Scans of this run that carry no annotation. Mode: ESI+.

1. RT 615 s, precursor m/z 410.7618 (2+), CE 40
        mass      rel_int
-------------------------
     67.0548          108
     81.0705          162
     86.0970          481
     95.0862          138
    125.0002          157
    163.0157          161
    300.9659          155
    319.1945          999
    320.1977          176
    337.2051          678
    339.2209          149
    502.3289          775
    503.3323          177
    504.3454          173

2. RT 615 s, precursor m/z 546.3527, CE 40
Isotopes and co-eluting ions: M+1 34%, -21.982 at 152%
        mass      rel_int
-------------------------
     57.0343           71
     57.0706          220
     71.0861          135
     81.0704           49
     85.1017          103
     86.0969          348
     95.0859           99
    104.1073           57
    146.9817          634
    216.0639           73
    233.0755           68
    341.3045          192
    487.2792          728
    546.3448          999

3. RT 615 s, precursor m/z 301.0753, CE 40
        mass      rel_int
-------------------------
    245.0780           55
    283.2813           47
    301.0783          999

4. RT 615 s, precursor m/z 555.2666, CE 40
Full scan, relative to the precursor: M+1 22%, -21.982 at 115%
        mass      rel_int
-------------------------
     90.9773           63
    124.9377          132
    198.9745          999
    288.9214           33
    350.8901           47
    418.8811           39
    463.2198          986
    464.2214           38
    555.2656          893

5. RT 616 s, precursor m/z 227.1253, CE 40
        mass      rel_int
-------------------------
     90.9770          999
    158.9641          191
    227.1251           49

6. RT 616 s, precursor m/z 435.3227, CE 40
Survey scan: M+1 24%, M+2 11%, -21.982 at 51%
        mass      rel_int
-------------------------
     57.0707           21
     64.9779           24
     90.9771          200
    210.8673           20
    220.9365           19
    288.9225           26
    299.1967          126
    300.9785           47
    305.2651           23
    367.2816          219
    368.2895           23
    435.3219          999

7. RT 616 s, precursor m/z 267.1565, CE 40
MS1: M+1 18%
        mass      rel_int
-------------------------
     62.9826           22
     71.0864           15
     83.0857           17
     95.0863           24
    131.0866           20
    136.0622           22
    216.7624           61
    216.8011           17
    267.1541          999

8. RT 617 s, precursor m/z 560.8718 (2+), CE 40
        mass      rel_int
-------------------------
     90.9771          480
    214.0020          267
    214.0283          464
    220.9350          444
    249.1102          246
    288.9221          999

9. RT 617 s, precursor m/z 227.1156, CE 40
        mass      rel_int
-------------------------
     90.9770          999
    158.9641          183

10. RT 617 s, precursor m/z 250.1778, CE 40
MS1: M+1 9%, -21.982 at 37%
        mass      rel_int
-------------------------
     90.9770           14
    177.0543            7
    219.0510            6
    232.0779            6
    250.1775          999

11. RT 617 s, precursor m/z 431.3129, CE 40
        mass      rel_int
-------------------------
     90.9770          999
    158.9642          420
    226.9515          989
    227.9554           35
    431.3124          247

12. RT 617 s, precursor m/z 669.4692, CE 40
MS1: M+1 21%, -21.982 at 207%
        mass      rel_int
-------------------------
     62.9824           15
     81.0704           17
    204.0944           14
    300.9518           29
    317.2097           28
    375.2518           19
    639.1745           16
    669.4681          999

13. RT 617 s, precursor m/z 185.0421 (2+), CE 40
        mass      rel_int
-------------------------
     62.3749           50
     87.1000          128
     88.9530          489
    120.9788           47
    124.9998           80
    125.0596           90
    126.0028           74
    138.9891           66
    152.9470           87
    153.0185           54
    153.0543           74
    185.0423          999
    216.8657          270
    300.9736           71

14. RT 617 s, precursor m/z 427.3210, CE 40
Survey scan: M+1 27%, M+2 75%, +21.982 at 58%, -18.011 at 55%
        mass      rel_int
-------------------------
     67.0550          170
     69.0705          298
     81.0705          446
     93.0703          242
     95.0860          412
     97.0652          522
    107.0858          229
    109.0651          533
    109.1015          354
    119.0859          175
    121.1013          192
    137.1328          166
    409.3494          141
    427.3156          999

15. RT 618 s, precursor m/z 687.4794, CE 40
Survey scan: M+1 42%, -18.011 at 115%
        mass      rel_int
-------------------------
     56.9679           16
     97.9391           18
    184.0734           26
    300.9583          100
    317.3898           21
    351.2081           23
    687.4760          999

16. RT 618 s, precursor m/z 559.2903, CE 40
        mass      rel_int
-------------------------
     62.1658          922
     62.1700          802
    213.4392          520
    559.2949          999

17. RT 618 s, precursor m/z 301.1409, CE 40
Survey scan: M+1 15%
        mass      rel_int
-------------------------
    245.0796           18
    301.1412          999

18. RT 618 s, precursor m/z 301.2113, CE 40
        mass      rel_int
-------------------------
    164.1074            6
    213.7527           60
    220.1703            6
    245.0787           12
    270.2787           21
    301.2109          999

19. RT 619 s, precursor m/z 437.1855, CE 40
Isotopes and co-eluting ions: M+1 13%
        mass      rel_int
-------------------------
     90.9771          367
    158.9643           38
    301.2112          999
    302.2147           70
    369.1988          183
    437.1907          444

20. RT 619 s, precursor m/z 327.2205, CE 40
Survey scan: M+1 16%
        mass      rel_int
-------------------------
     56.9655          195
     71.9525           41
    295.1945          200
    313.2047          999
    314.2083           99
    327.2202           98

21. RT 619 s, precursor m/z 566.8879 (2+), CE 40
        mass      rel_int
-------------------------
     90.9771          999
    158.9641          665
    214.8751          117
    226.9515          988
    282.2755           74
    283.2820           82
    294.9385          140
    301.2124          101
    310.3061           67
    311.3136          112
    362.9261          444
    430.9119           77
    431.1689           77
    499.1564          354

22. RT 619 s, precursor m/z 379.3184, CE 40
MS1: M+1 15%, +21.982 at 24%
        mass      rel_int
-------------------------
     64.9782           21
     84.9603           86
     95.0862           27
    106.9510           35
    174.9382           24
    176.9863           23
    239.2198           19
    242.9250           23
    300.9607          156
    311.1281           29
    334.2424           54
    350.2386           30
    352.2521          189
    379.3195          999

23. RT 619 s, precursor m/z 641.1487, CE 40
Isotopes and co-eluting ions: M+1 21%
        mass      rel_int
-------------------------
     90.9772          871
    158.9637           95
    190.1121           44
    213.8959          176
    213.9216          516
    226.9511          346
    300.9567          177
    301.2115          999
    302.2132           62
    369.1987          167
    437.1866          973
    438.1889           53
    461.0116           49
    573.4131           95

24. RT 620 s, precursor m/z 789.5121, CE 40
        mass      rel_int
-------------------------
     60.0816           39
     86.0970          230
     87.1001           69
    125.0000          217
    127.0037           35
    184.0735          999
    185.0771          319
    186.0781          209
    300.9547           44
    789.5027          281

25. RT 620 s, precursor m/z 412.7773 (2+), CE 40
        mass      rel_int
-------------------------
     86.0970          403
     97.0652          137
    109.0650          151
    125.0002          143
    163.0156          162
    189.0154          208
    214.4746          155
    301.1407          410
    321.2099          636
    339.2206          999
    340.2229          174
    345.2374          148
    504.3444          720
    505.3476          242

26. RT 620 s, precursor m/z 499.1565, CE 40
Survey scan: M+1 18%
        mass      rel_int
-------------------------
     90.9771          999
    158.9642          135
    214.9037           59
    214.9298           42
    226.9516          314
    301.2115          236
    431.1691          894
    432.1762           41
    499.1566          287

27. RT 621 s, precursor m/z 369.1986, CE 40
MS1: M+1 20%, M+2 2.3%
        mass      rel_int
-------------------------
     90.9771          169
    215.1240           33
    301.2112          999
    302.2146           75

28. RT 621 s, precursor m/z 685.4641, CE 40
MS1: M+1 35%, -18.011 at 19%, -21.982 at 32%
        mass      rel_int
-------------------------
     73.0473            9
    128.9543            7
    135.0020            6
    214.8984           21
    214.9246           38
    300.9455           10
    349.1998            8
    617.5032           12
    685.4601          999

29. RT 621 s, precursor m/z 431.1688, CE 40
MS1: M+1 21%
        mass      rel_int
-------------------------
     90.9771          999
    158.9641          161
    226.9516          353
    301.2113          205
    431.1699          245

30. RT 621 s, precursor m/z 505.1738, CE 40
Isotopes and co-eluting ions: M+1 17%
        mass      rel_int
-------------------------
     56.0507           40
     71.0735           41
     86.0969          173
     90.9771          477
    124.9999           72
    158.9646           79
    163.0163           66
    184.0743           33
    213.7688           42
    226.9526           64
    300.9673           43
    301.2112          999
    369.1992          385
    437.1864          441

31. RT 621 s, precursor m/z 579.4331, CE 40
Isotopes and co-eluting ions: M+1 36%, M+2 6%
        mass      rel_int
-------------------------
    301.2110          999
    302.2147           37
    579.4349           83

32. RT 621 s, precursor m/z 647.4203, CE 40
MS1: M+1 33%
        mass      rel_int
-------------------------
     90.9751           67
    301.2110          999
    302.2146           60
    369.1992           88
    559.3946           35
    579.4333          219

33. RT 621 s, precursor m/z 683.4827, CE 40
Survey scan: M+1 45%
        mass      rel_int
-------------------------
     64.9781           77
     67.0549           46
     69.0708           36
     73.0474           40
     81.0704           56
     90.9773          145
     95.0860           34
    109.1009           42
    300.9570          166
    593.5333           35
    601.5120           36
    615.4955          999
    616.5035          125
    665.6265           46

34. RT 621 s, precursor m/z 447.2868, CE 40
        mass      rel_int
-------------------------
     73.0473           14
     81.0705            9
     90.9770           58
    188.0447          131
    189.0523           23
    214.1041            7
    214.1433           38
    214.1815           20
    243.0986            9
    300.9607           15
    301.2102            9
    342.0209            7
    361.0252           14
    447.2819          999

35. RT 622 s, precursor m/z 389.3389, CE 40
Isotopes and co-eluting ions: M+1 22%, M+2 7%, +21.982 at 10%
        mass      rel_int
-------------------------
     62.9826           15
     64.9780           19
    105.0037           14
    120.9880           15
    137.0602           34
    287.0060            8
    297.2271           10
    300.9719           45
    315.2386           35
    333.2488           70
    343.2319           10
    357.0692           26
    361.2451           23
    389.3410          999

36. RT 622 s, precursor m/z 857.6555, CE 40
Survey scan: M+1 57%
        mass      rel_int
-------------------------
    216.1737           58
    301.2110          999
    302.2145           31
    579.4329          438
    580.4360           31
    857.6583          201

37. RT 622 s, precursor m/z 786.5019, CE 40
        mass      rel_int
-------------------------
     60.0815           42
     86.0969          241
    124.9999          195
    184.0732          999

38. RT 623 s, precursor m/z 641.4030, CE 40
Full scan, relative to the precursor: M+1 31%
        mass      rel_int
-------------------------
     90.9771          588
    158.9639           51
    226.9519          101
    233.0767           26
    300.9729          130
    301.2115          665
    302.2137           46
    369.1963           52
    437.1865          260
    438.1875           46
    573.4153          111
    641.3996          999

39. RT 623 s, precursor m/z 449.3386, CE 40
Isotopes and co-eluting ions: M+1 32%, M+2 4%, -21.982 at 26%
        mass      rel_int
-------------------------
     90.9770            7
    151.0826            5
    231.7617            6
    250.9404            7
    298.2127            6
    300.9352           10
    300.9764           27
    449.3449          999

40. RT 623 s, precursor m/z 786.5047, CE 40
        mass      rel_int
-------------------------
     60.0815           39
     86.0969          203
    124.9999          157
    184.0732          999

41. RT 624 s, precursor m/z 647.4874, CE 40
        mass      rel_int
-------------------------
     90.9770           73
    301.2111          999
    302.2144           69
    369.1989           85
    579.4333          210
    580.4370           38

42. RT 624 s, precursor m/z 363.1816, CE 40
        mass      rel_int
-------------------------
     60.9582           49
     90.9770          999
    158.9640          533
    226.9516          399
    299.1866           71
    300.9754           68
    317.1977          312
    335.2072          107
    363.1798          170

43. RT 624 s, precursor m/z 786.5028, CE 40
        mass      rel_int
-------------------------
     60.0815           42
     86.0969          239
    124.9999          205
    184.0732          999

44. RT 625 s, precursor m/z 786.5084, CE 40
        mass      rel_int
-------------------------
     60.0815           35
     86.0969          208
    125.0000          159
    184.0733          999

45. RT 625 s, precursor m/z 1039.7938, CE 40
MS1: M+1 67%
        mass      rel_int
-------------------------
    188.0446           71
    214.8220           95
    214.8481          253
    300.9755           75
    447.2863          999
    448.2892           53
    528.9763           31

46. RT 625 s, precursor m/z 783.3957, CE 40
        mass      rel_int
-------------------------
     60.0815           40
     86.0969          225
    124.9999          177
    184.0732          999
    185.0770           94

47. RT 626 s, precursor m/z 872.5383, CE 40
        mass      rel_int
-------------------------
     86.0967           47
    146.9811           70
    188.0443          109
    189.0506           37
    214.1876          121
    214.2139           59
    300.9556           51
    447.2868          987
    448.2901          999
    449.2928           31
    745.4754           33
    804.5468           99

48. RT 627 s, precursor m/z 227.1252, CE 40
        mass      rel_int
-------------------------
     90.9770          999
    158.9641          201
    227.1235           38

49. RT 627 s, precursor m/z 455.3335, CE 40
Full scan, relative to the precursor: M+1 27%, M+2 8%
        mass      rel_int
-------------------------
     50.5908           24
     50.5938           15
    214.0870           18
    300.9637           14
    455.3343          999

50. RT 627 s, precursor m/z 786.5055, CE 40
        mass      rel_int
-------------------------
     60.0815           35
     86.0969          185
    124.9999          161
    184.0731          999

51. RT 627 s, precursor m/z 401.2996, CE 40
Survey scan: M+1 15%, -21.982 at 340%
        mass      rel_int
-------------------------
     56.9654           16
     64.9780           11
     84.9602           87
    216.7643           29
    216.7905           17
    300.9441           12
    300.9824           12
    323.2458           17
    340.2517           13
    341.2560          117
    369.2508          149
    370.2518           12
    387.2589           14
    401.3004          999

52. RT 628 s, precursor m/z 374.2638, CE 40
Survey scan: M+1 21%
        mass      rel_int
-------------------------
     73.0473           40
     81.0703           41
     90.9771          999
    123.0443           66
    214.2629          155
    306.2761           97
    315.2374          122
    329.1778           98
    333.2483          224
    347.1872           35
    347.2637           39
    360.0304           48

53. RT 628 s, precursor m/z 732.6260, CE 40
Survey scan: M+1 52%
        mass      rel_int
-------------------------
     60.0814           31
     86.0970          187
    124.9999          173
    184.0734          999
    185.0773           32
    306.2766          440
    307.2794           36
    449.3391          271
    450.3406           41

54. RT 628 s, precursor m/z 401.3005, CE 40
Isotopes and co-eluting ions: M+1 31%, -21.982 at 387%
        mass      rel_int
-------------------------
     56.9655           26
     84.9602          219
    102.9702           16
    323.2445           38
    339.2401           17
    340.2532           39
    341.2555          280
    342.2573           16
    359.2657           34
    368.2481           22
    369.2505          347
    370.2505           28
    387.2628           31
    401.3001          999

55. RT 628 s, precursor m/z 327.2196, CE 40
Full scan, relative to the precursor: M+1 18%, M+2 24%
        mass      rel_int
-------------------------
     56.9655          183
     71.9526           41
    217.0487           59
    295.1944          176
    313.2049          999
    314.2091           77
    327.2236          232

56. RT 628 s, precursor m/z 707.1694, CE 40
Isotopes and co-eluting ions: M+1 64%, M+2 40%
        mass      rel_int
-------------------------
     86.0966           54
    122.9360           18
    124.9997           40
    133.1033           20
    140.8214           19
    148.1705           18
    184.0731          175
    214.0317          338
    242.2206           21
    255.7355           22
    300.9514           63
    319.1946           29
    707.1688          999

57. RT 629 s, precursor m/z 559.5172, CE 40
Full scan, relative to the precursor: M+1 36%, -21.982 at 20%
        mass      rel_int
-------------------------
     81.0705            5
    216.0522           20
    559.5172          999

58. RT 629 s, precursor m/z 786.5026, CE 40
        mass      rel_int
-------------------------
     60.0814           38
     86.0968          214
    124.9998          182
    184.0731          999

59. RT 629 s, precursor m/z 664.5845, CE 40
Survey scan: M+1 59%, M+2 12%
        mass      rel_int
-------------------------
     57.0707          112
    184.0745           69
    214.1918          587
    214.2178          141
    300.9653          193
    306.2778          113
    327.0789          107
    328.0807           63
    381.2977          999
    440.1977           62
    563.2099           56
    608.3965           83
    614.6167           60
    646.6100           76

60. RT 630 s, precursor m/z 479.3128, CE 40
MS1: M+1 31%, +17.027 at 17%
        mass      rel_int
-------------------------
    188.0445            7
    300.9432           14
    300.9868           11
    351.1764           21
    447.2831           55
    479.3122          999

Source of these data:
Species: Triticum aestivum
Mass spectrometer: Thermo Q Exactive HF-X Orbitrap
Extract: 80% methanol
Method: positive polarity, C18
Strain: Zhengmai 7698
Material: grain
This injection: sample source: wheat grains; cultivar: ZM7698
Data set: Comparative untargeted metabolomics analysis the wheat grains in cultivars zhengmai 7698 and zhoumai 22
